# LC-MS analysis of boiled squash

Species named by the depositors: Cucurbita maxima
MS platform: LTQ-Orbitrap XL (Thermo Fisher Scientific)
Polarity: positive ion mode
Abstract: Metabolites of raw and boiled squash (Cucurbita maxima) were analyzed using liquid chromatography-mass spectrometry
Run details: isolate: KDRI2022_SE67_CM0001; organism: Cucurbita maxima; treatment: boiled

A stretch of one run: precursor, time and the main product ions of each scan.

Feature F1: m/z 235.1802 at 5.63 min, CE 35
86.0383,999  87.0584,59

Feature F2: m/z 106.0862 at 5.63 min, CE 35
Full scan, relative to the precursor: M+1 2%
60.0249,450  70.9930,70
88.0262,999

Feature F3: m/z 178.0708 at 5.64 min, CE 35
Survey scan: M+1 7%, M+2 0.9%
114.0965,45  132.0664,57
142.0613,52  160.0028,999
161.0975,63

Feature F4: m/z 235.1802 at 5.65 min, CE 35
86.0242,999  87.1389,58

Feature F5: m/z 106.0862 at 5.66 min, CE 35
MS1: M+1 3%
60.0238,788  71.0750,61
88.0037,999

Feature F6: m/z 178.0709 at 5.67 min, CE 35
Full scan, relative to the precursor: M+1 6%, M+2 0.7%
114.0506,45  132.0446,51
142.0347,52  160.0099,999
161.0396,55

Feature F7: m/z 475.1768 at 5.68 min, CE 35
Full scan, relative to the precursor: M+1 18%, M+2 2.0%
149.9625,153  175.1867,999
175.8134,250  276.7826,183
294.9829,394  305.9481,77
312.1548,202  337.1444,134
455.3536,385  457.1431,365

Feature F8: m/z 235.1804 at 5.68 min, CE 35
86.0719,999

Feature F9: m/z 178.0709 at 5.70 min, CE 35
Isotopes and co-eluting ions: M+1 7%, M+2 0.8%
114.0415,47  132.0242,60
141.9909,47  160.0315,999
161.0692,59

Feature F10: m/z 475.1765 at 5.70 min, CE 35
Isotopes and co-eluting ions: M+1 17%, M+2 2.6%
175.1312,459  176.2122,152
295.3293,176  313.2881,285
324.3571,112  339.3876,112
341.9864,246  342.9698,661
352.1609,103  377.1011,541
410.1702,187  414.9571,173
421.4940,173  429.4899,459
456.3390,999

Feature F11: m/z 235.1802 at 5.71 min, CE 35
86.0488,999

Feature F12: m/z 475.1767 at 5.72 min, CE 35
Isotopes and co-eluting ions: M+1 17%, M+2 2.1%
214.0073,146  281.3336,205
295.0938,128  306.0834,91
307.0671,75  325.1022,591
370.1619,407  377.0466,999
378.1046,165  429.0097,441
454.7839,173
